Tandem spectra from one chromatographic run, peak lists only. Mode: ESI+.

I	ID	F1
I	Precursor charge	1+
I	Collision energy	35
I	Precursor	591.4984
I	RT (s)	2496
m/z, Rel. Int. (%)
573.3543, 100
335.2079, 54
317.3371, 18
261.3172, 26
243.2599, 8

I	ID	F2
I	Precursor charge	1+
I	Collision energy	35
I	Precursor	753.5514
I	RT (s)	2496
m/z, Rel. Int. (%)
735.4456, 100
734.7840, 12
733.4630, 10
731.2112, 9
717.5461, 9
710.8467, 9
707.6612, 18
699.8428, 9
699.2366, 16
695.3665, 8
689.0692, 8
675.0154, 32
655.1856, 14
654.3148, 9
627.6259, 9
625.3507, 10
582.5059, 8
577.3041, 16
505.3928, 8
479.2968, 12
405.1865, 15
369.4280, 13

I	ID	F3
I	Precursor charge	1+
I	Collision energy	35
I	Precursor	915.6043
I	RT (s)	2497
m/z, Rel. Int. (%)
897.1812, 57
895.8298, 100
854.3969, 21
808.7964, 34
732.5123, 14
661.9818, 17
659.0688, 32
651.3292, 35
629.3776, 10
622.6583, 18
609.5882, 30
593.5305, 12
573.6528, 29
561.2835, 14
555.5812, 17
455.4227, 18
397.6831, 14
353.7265, 14
313.2543, 13
271.1637, 9

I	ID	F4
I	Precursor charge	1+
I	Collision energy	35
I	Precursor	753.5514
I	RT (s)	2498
m/z, Rel. Int. (%)
735.3592, 100
733.4037, 4
717.6409, 7
712.3788, 7
697.6816, 5
685.2224, 4
675.1371, 9
657.5293, 5
648.5023, 5
640.1210, 6
617.3818, 4
591.1550, 7
496.9983, 6
469.1268, 5
443.2047, 7
405.9384, 8

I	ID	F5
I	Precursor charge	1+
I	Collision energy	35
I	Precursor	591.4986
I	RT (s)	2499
m/z, Rel. Int. (%)
573.3843, 100
335.2433, 52
317.2884, 15
313.3719, 67
261.2961, 23
243.2811, 9

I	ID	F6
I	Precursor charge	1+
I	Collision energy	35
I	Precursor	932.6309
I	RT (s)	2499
m/z, Rel. Int. (%)
914.6262, 6
913.9871, 9
913.3286, 6
874.5701, 6
771.4684, 7
748.4540, 10
734.9717, 6
684.1016, 33
683.3653, 67
681.4436, 20
668.6331, 6
655.3995, 22
654.4710, 12
653.3649, 100
592.3849, 16
591.3531, 44
574.3100, 6
573.2930, 14
491.4640, 9
405.3157, 10
335.2126, 24
313.3232, 26

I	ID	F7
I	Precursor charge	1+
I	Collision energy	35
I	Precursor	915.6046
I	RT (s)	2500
m/z, Rel. Int. (%)
896.3864, 12
883.1633, 23
835.5369, 38
786.4893, 35
783.6147, 100
717.3531, 43
691.5909, 28
689.1885, 36
610.0594, 24
609.3102, 31
563.3641, 32
479.4006, 32
367.1155, 45

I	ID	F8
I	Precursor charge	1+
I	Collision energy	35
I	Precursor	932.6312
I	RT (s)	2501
m/z, Rel. Int. (%)
735.2361, 7
591.2237, 100
573.3716, 36
335.3045, 20
313.3652, 21

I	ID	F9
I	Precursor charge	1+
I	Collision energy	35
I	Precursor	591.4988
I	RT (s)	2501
m/z, Rel. Int. (%)
573.3275, 100
335.2271, 54
317.3080, 19
313.2384, 64
279.3117, 5
261.2969, 28
243.2508, 6

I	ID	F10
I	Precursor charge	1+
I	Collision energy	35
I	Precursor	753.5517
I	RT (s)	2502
m/z, Rel. Int. (%)
735.5912, 100
734.8724, 81
722.0453, 14
717.4815, 37
707.4763, 24
699.5081, 21
697.4129, 16
675.5014, 45
665.0158, 15
659.2238, 15
656.2509, 14
654.3322, 15
653.2838, 14
637.4578, 34
633.2819, 14
567.4761, 19
498.1693, 16
497.3936, 78
479.0720, 20
427.1495, 15
403.3384, 15
277.1548, 23

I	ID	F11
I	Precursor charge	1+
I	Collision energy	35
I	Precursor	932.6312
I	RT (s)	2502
m/z, Rel. Int. (%)
851.7795, 9
771.6467, 8
769.4260, 4
691.2835, 7
684.5051, 6
683.5174, 24
681.4791, 13
656.2006, 9
655.5169, 19
654.4070, 5
653.3802, 100
623.3990, 5
609.7337, 5
591.2980, 16
573.2241, 8
491.2754, 4
480.8250, 5
335.3121, 10

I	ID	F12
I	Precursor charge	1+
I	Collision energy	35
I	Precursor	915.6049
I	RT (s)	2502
m/z, Rel. Int. (%)
898.3035, 93
897.6063, 27
878.6800, 41
871.1008, 44
869.4434, 43
855.3449, 21
843.7657, 35
841.4938, 74
739.6285, 39
734.6655, 56
730.0122, 100
670.2365, 43
655.6926, 30
607.2527, 44
586.7902, 18
463.2725, 27
439.2948, 28
437.1948, 73
427.9716, 10
405.1899, 50
394.7864, 75

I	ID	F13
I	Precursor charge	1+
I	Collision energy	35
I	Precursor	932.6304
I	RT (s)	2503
m/z, Rel. Int. (%)
735.2499, 8
591.1996, 100
573.4420, 39
335.2853, 20
313.3367, 20

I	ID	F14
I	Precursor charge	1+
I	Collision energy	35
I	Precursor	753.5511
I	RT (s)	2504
m/z, Rel. Int. (%)
744.7827, 8
743.0513, 5
736.3345, 14
735.2115, 100
719.9054, 5
717.3549, 23
703.5161, 8
698.9916, 12
675.5041, 33
671.5493, 6
642.2391, 5
633.6785, 12
611.5953, 8
591.4710, 18
499.8797, 8
497.4911, 6
480.2383, 10
460.7658, 13
405.4482, 8
387.3406, 6
315.0410, 6
313.2642, 17

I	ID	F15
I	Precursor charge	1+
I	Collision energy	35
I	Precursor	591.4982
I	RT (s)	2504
m/z, Rel. Int. (%)
573.3727, 100
335.2147, 61
317.2885, 16
313.3065, 61
261.2283, 23
243.3061, 6

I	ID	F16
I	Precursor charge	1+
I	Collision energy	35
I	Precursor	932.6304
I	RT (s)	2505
m/z, Rel. Int. (%)
915.4478, 5
914.3310, 7
872.1480, 9
795.2703, 4
772.6894, 4
771.3571, 9
752.7331, 6
751.6552, 5
683.4346, 48
681.4916, 10
655.4409, 12
654.2473, 9
653.3234, 100
591.9263, 10
591.2582, 75
573.3307, 21
383.3504, 9
335.3242, 17
314.3533, 4
313.3505, 19
311.2197, 7

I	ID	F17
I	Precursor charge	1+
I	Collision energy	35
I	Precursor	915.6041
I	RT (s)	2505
m/z, Rel. Int. (%)
897.2145, 24
896.5031, 14
869.6815, 30
830.5809, 18
829.5368, 100
827.4070, 39
823.4927, 33
774.5092, 28
761.2682, 82
753.7499, 14
713.4599, 17
708.0317, 37
649.0331, 40
639.3098, 84
610.6865, 36
607.7571, 12
551.7336, 21
519.4006, 89
514.5746, 26
447.4984, 48
444.0058, 96
313.2582, 46

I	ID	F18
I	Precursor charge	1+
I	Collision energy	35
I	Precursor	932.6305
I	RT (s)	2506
m/z, Rel. Int. (%)
735.5326, 6
591.3135, 100
590.6733, 11
573.4902, 44
335.2090, 23
313.2891, 25

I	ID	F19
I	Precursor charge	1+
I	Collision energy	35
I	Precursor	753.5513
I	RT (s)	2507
m/z, Rel. Int. (%)
735.4764, 100
734.7373, 33
733.2571, 9
717.3251, 51
699.4970, 27
696.9042, 10
681.4186, 9
675.2933, 22
657.0467, 9
605.2443, 14
590.8569, 10
573.7485, 13
571.9693, 10
479.0799, 12
461.4050, 26
412.8107, 14
407.3045, 12
405.0451, 13
396.2635, 10
386.0203, 15
385.3787, 17
307.0325, 16

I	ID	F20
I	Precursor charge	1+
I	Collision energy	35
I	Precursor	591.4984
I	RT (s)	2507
m/z, Rel. Int. (%)
573.3405, 100
335.3144, 61
317.3866, 15
313.3032, 66
261.2505, 23
243.2980, 7

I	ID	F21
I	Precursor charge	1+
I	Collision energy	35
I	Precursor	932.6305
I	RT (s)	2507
m/z, Rel. Int. (%)
915.4410, 37
866.4789, 9
775.4738, 7
735.1512, 11
684.3152, 20
683.3578, 30
681.4716, 27
655.4937, 33
654.5710, 44
653.4238, 100
638.3438, 9
637.3677, 10
629.2505, 12
615.0992, 14
591.5421, 79
590.7353, 23
573.4577, 38
519.3692, 7
491.3503, 7
404.8780, 9
343.1660, 8
336.3759, 10

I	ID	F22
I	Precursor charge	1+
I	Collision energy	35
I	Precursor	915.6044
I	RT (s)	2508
m/z, Rel. Int. (%)
898.0880, 28
897.2971, 32
879.5698, 17
875.5816, 100
873.1194, 25
853.4785, 29
825.4660, 24
810.0018, 19
785.9885, 23
780.3572, 43
774.3110, 32
756.3344, 26
753.6218, 37
752.9661, 20
688.3748, 25
662.3416, 24
657.4464, 29
609.5893, 37
572.0668, 38
569.4152, 28
442.9631, 19
386.2422, 18

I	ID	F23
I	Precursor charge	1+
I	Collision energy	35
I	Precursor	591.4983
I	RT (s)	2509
m/z, Rel. Int. (%)
573.3969, 100
335.2850, 60
317.2618, 18
313.3174, 70
261.2819, 31
243.1951, 7

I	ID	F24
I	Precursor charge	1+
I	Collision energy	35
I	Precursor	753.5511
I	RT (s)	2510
m/z, Rel. Int. (%)
745.0571, 6
744.0687, 9
735.2358, 100
729.7283, 15
717.4595, 31
707.2351, 22
700.8365, 8
695.1445, 7
687.5236, 6
676.5823, 5
675.5240, 23
658.3997, 10
657.1995, 13
633.6474, 9
623.4502, 8
595.6335, 9
591.7689, 6
497.3852, 18
419.4310, 6
405.3081, 12
317.1282, 11
313.3867, 18

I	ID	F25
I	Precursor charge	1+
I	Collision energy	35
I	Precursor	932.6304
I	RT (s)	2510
m/z, Rel. Int. (%)
914.8837, 8
900.2945, 7
771.6995, 6
747.5810, 7
735.2947, 6
714.0040, 6
698.8130, 10
684.6874, 14
683.5161, 79
681.5059, 23
667.3694, 5
656.2405, 5
655.3424, 11
654.2782, 10
653.4739, 100
591.2946, 59
574.6870, 6
573.4443, 57
491.3989, 14
477.2219, 13
335.2496, 33
313.2809, 10

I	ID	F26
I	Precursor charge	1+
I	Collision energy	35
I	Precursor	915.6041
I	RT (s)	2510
m/z, Rel. Int. (%)
897.3817, 100
879.4865, 53
877.3995, 61
871.8604, 48
869.5052, 43
855.6104, 39
846.5579, 16
839.8565, 29
815.8046, 44
801.2892, 33
753.2062, 27
729.4072, 31
640.1279, 98
638.2767, 30
610.2433, 36
587.1723, 14
585.2120, 22
569.2783, 17
556.4766, 22
495.5265, 24
420.4836, 38
335.0784, 54

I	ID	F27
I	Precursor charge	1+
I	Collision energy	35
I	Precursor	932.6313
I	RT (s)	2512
m/z, Rel. Int. (%)
735.3810, 6
591.2237, 100
573.4148, 37
335.3217, 20
313.3379, 19

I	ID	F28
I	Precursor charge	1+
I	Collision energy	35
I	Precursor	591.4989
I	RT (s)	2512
m/z, Rel. Int. (%)
573.3823, 100
335.2508, 65
317.2083, 21
313.3466, 71
261.2292, 29

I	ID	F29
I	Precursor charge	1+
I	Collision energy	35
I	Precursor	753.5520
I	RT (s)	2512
m/z, Rel. Int. (%)
737.7642, 11
735.8354, 12
735.2254, 100
734.6124, 7
731.3420, 10
729.5699, 9
717.3205, 61
675.0393, 25
662.8206, 7
658.1109, 7
636.5656, 8
633.1143, 9
591.5231, 23
485.4321, 7
479.3672, 22
449.1061, 9
443.2081, 10
405.1183, 9
366.8592, 11
339.3706, 7
334.1458, 7
313.2218, 17

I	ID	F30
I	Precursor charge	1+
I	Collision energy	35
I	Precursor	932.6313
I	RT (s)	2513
m/z, Rel. Int. (%)
923.5624, 8
852.3477, 6
819.6191, 4
771.9107, 12
771.1174, 12
684.4067, 10
683.4088, 28
682.5950, 8
681.2971, 15
655.4380, 28
654.5301, 20
653.3861, 100
591.4311, 41
590.7061, 21
573.4901, 16
521.4271, 12
491.3195, 11
335.3477, 14
313.2286, 8

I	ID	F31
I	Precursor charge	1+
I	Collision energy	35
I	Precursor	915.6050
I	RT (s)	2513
m/z, Rel. Int. (%)
897.3612, 36
886.9197, 24
884.4604, 19
883.3061, 57
881.3676, 27
818.3281, 25
787.3633, 30
753.7745, 45
685.3865, 25
679.5377, 15
672.2974, 44
662.9305, 26
658.2486, 100
657.3811, 17
655.5441, 9
654.6207, 9
610.0565, 37
600.8704, 21
581.5208, 21
512.2350, 30
508.2876, 11
361.3721, 39

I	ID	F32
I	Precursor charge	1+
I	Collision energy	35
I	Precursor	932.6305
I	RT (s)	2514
m/z, Rel. Int. (%)
735.3382, 8
591.1932, 100
573.4355, 37
335.3284, 19
313.3441, 20

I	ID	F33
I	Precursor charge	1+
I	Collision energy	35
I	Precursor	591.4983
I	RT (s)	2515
m/z, Rel. Int. (%)
573.3624, 100
335.3506, 62
317.3384, 20
313.3365, 69
279.2633, 5
261.1816, 28
243.2419, 8

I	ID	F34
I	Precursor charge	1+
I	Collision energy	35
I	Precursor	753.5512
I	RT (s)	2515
m/z, Rel. Int. (%)
735.2863, 100
717.2137, 16
699.3298, 12
690.9129, 9
675.1492, 27
655.2000, 8
633.4871, 6
595.3068, 8
591.4197, 11
574.3951, 9
565.4934, 10
551.4329, 6
500.1819, 10
497.5111, 11
479.0540, 16
443.2217, 10
419.3303, 7
405.0575, 8
387.2356, 9
370.9894, 6
341.1215, 14
296.2512, 6

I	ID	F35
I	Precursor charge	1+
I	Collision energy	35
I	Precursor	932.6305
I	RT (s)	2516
m/z, Rel. Int. (%)
915.7678, 15
914.6374, 6
889.6707, 7
830.2433, 4
771.5274, 7
752.9000, 4
735.3496, 8
718.1402, 6
683.4686, 34
681.4962, 25
677.3234, 4
655.3166, 25
654.3525, 20
653.4018, 100
591.4011, 63
584.3375, 6
573.5345, 22
555.2796, 8
511.0863, 5
497.8436, 10
335.3694, 14
313.2726, 26

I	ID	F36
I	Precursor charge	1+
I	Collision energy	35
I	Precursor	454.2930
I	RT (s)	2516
m/z, Rel. Int. (%)
436.0887, 100
393.0582, 5
313.3470, 52

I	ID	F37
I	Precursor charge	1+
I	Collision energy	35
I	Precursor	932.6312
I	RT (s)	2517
m/z, Rel. Int. (%)
735.5092, 5
591.1835, 100
573.4023, 33
335.3496, 19
313.2429, 19

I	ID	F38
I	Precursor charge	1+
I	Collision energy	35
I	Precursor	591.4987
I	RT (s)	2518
m/z, Rel. Int. (%)
573.4563, 100
572.8463, 6
335.3371, 63
317.3105, 22
313.2766, 72
261.2620, 33
243.2241, 9

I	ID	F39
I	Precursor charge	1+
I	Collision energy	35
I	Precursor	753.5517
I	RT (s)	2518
m/z, Rel. Int. (%)
744.7969, 8
735.2794, 100
721.1985, 8
717.3887, 17
709.6102, 10
703.0859, 10
699.6074, 5
675.4486, 60
673.0363, 12
641.7250, 6
561.3243, 10
555.4476, 8
511.3407, 5
500.8813, 5
497.0690, 15
479.0678, 10
473.1689, 6
471.9462, 8
470.9625, 6
461.2270, 10
441.3412, 6
353.1904, 5

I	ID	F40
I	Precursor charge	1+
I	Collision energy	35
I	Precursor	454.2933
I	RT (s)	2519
m/z, Rel. Int. (%)
436.0735, 100
313.2679, 60

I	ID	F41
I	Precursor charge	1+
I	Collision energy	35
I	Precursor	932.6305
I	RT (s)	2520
m/z, Rel. Int. (%)
735.3884, 7
591.2156, 100
573.4761, 39
335.3420, 19
313.2513, 20

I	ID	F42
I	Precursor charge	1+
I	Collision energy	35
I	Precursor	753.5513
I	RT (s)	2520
m/z, Rel. Int. (%)
735.3590, 100
717.6653, 18
716.9135, 16
699.5698, 27
698.8428, 7
697.6231, 16
678.8697, 7
675.7189, 8
675.0645, 10
633.2072, 14
623.6328, 7
578.8969, 14
573.4507, 6
497.1485, 8
495.3405, 7
487.3743, 10
479.6888, 8
461.4733, 12
423.4428, 10
419.6989, 7
364.4490, 6
313.1003, 11

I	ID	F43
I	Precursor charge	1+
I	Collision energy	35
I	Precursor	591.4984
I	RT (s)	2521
m/z, Rel. Int. (%)
573.3802, 100
335.2401, 53
317.2667, 18
313.3473, 65
261.2670, 26
243.2034, 7

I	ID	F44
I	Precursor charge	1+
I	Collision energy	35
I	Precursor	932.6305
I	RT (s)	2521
m/z, Rel. Int. (%)
917.1483, 11
914.6137, 17
900.9376, 13
888.3756, 11
811.4355, 13
807.6501, 9
771.3551, 37
729.5396, 8
684.4069, 25
683.4684, 100
681.4097, 22
655.4358, 22
654.3759, 16
653.4963, 92
617.2377, 11
592.1688, 31
591.0615, 74
573.7373, 13
521.2422, 14
429.4128, 9
335.2000, 22
314.2295, 9

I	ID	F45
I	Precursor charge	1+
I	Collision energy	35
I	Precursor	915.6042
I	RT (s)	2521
m/z, Rel. Int. (%)
897.7106, 92
896.1921, 38
879.2750, 46
871.6761, 100
869.4389, 29
861.4486, 39
847.1159, 13
828.5363, 27
816.4327, 31
803.6690, 50
796.6378, 11
753.4086, 45
742.2339, 54
718.5085, 37
635.1925, 45
607.5061, 28
461.2728, 21

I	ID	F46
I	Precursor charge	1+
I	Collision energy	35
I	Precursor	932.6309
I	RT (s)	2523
m/z, Rel. Int. (%)
735.3443, 7
591.2211, 100
573.3844, 39
335.2487, 19
313.2860, 23

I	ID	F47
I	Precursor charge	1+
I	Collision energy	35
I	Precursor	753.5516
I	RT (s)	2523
m/z, Rel. Int. (%)
744.2796, 9
735.2701, 100
734.4230, 17
725.5027, 11
717.1530, 45
707.6793, 7
700.5615, 8
699.3704, 27
675.4124, 13
671.5527, 11
657.0901, 10
633.7037, 9
630.4168, 10
609.7293, 7
591.2420, 22
577.0242, 10
497.1854, 17
476.3658, 9
407.2280, 9
387.3111, 7
373.1432, 8
351.0494, 11

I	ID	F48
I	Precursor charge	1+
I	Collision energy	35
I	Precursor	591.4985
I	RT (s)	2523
m/z, Rel. Int. (%)
573.3863, 100
335.2056, 66
317.2343, 19
313.3663, 74
279.2262, 5
261.3001, 29
243.2720, 8

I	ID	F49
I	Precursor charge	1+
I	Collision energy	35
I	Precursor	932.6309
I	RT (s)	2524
m/z, Rel. Int. (%)
915.7776, 6
914.5202, 6
900.7187, 5
897.2321, 16
888.6253, 6
849.6850, 6
771.5394, 20
752.5101, 19
735.8908, 5
683.3911, 41
681.3536, 15
655.2415, 10
654.4438, 13
653.4333, 78
619.6567, 5
596.8121, 5
591.2612, 100
573.4191, 41
512.4580, 5
426.5198, 6
335.3439, 26
313.3914, 19

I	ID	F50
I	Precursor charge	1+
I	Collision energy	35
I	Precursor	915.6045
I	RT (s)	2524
m/z, Rel. Int. (%)
897.5104, 73
859.7133, 10
855.0768, 23
851.5295, 13
847.1573, 46
829.0236, 53
793.6144, 31
785.3125, 57
750.5460, 81
725.8461, 100
699.3964, 16
697.0109, 41
684.1063, 25
669.3149, 22
659.4401, 81
626.0384, 17
619.4749, 36
615.6920, 22
609.4675, 36
607.2566, 25
501.3929, 20
412.8752, 15

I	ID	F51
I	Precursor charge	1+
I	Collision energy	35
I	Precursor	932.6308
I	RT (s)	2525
m/z, Rel. Int. (%)
735.4801, 6
591.1834, 100
573.3998, 34
335.3398, 21
313.3407, 21

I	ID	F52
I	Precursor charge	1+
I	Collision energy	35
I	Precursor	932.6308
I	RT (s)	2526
m/z, Rel. Int. (%)
915.3728, 13
887.5449, 8
872.8823, 14
851.3989, 20
815.4883, 13
771.4662, 9
735.5976, 7
717.9166, 7
684.4086, 11
683.5036, 48
681.6022, 6
680.4444, 9
655.3870, 10
654.2283, 25
653.4148, 100
592.5117, 8
591.1741, 64
573.3282, 43
485.3221, 14
404.8752, 7
347.2156, 8
335.2577, 20

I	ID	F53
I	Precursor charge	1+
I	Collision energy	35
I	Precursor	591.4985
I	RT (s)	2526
m/z, Rel. Int. (%)
573.4130, 100
335.2847, 57
317.3320, 18
313.2635, 69
261.2043, 30
243.2689, 7

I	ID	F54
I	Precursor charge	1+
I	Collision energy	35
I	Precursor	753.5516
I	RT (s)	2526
m/z, Rel. Int. (%)
735.2676, 100
717.3459, 51
714.4591, 9
699.4415, 6
693.6859, 6
675.0229, 6
661.2794, 9
650.2385, 6
637.9115, 6
591.1214, 20
587.6557, 8
580.6660, 9
573.6368, 26
528.6697, 8
497.4229, 23
479.1042, 13
461.2600, 12
451.9911, 5
387.3641, 7
381.1394, 7
312.7435, 10
291.1575, 6

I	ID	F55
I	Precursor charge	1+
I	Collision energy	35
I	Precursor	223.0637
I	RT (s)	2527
m/z, Rel. Int. (%)
208.9816, 8
207.0675, 100

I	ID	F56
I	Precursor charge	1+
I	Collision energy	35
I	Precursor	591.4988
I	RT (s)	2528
m/z, Rel. Int. (%)
573.3649, 100
335.2682, 59
317.3959, 16
313.3445, 65
261.2042, 24

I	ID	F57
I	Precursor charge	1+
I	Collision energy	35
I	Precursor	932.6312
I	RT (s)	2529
m/z, Rel. Int. (%)
914.4409, 8
909.7841, 22
885.4174, 12
772.5046, 6
771.3510, 16
735.3620, 9
683.3205, 30
681.4921, 16
655.0878, 39
653.3666, 100
648.5406, 10
628.4650, 7
621.7950, 6
608.7338, 7
592.1674, 6
591.4160, 64
573.6383, 15
522.2079, 9
404.6874, 8
339.3508, 11
335.2535, 15
334.3503, 7

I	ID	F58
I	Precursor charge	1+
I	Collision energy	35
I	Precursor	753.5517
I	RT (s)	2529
m/z, Rel. Int. (%)
735.3093, 100
733.3118, 4
720.2424, 6
717.4788, 11
699.2781, 8
697.8232, 5
682.2960, 4
681.3250, 5
675.5128, 13
671.2325, 4
658.4244, 5
643.7355, 4
591.4434, 20
590.6934, 6
585.2482, 6
497.2706, 7
478.1935, 4
443.2672, 5

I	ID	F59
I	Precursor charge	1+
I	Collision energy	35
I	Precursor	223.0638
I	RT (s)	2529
m/z, Rel. Int. (%)
209.0729, 7
207.0588, 100

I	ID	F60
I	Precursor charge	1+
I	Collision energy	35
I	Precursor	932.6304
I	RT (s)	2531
m/z, Rel. Int. (%)
735.3404, 8
591.2913, 100
590.6676, 10
573.5284, 39
335.2242, 21
313.3206, 23

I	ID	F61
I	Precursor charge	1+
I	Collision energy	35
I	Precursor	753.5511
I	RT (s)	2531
m/z, Rel. Int. (%)
735.4088, 100
716.8596, 14
703.6561, 12
699.8116, 30
695.5627, 8
675.3487, 21
656.5364, 15
654.2958, 12
638.6714, 10
595.1840, 11
591.2156, 12
589.5461, 7
581.0984, 10
567.4700, 11
497.1929, 15
479.1939, 12
443.3324, 12
435.3701, 9
417.4097, 8
405.2878, 7
377.1782, 7
375.4369, 9

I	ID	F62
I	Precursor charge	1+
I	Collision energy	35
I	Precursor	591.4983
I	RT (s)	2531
m/z, Rel. Int. (%)
573.3826, 100
335.3950, 53
334.7936, 5
317.2916, 16
313.2868, 69
261.2430, 29
243.1920, 7

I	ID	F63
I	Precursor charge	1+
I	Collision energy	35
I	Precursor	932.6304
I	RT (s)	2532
m/z, Rel. Int. (%)
915.2422, 19
887.8080, 7
851.4075, 14
833.3567, 14
771.4887, 28
745.8132, 9
683.4927, 25
681.5533, 13
679.3465, 11
655.6259, 30
654.4988, 31
653.3196, 66
609.6408, 8
591.3578, 100
590.6702, 19
573.4056, 39
569.3095, 8
555.9769, 9
521.4459, 11
491.4753, 9
334.9371, 12
313.3865, 32

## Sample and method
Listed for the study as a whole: Physcomitrium patens, blank sample
Acquired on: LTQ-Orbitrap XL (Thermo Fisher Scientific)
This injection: organism: Physcomitrium patens; treatment: 18O treatment; strain: Gransden; tissue: gametophore
Title: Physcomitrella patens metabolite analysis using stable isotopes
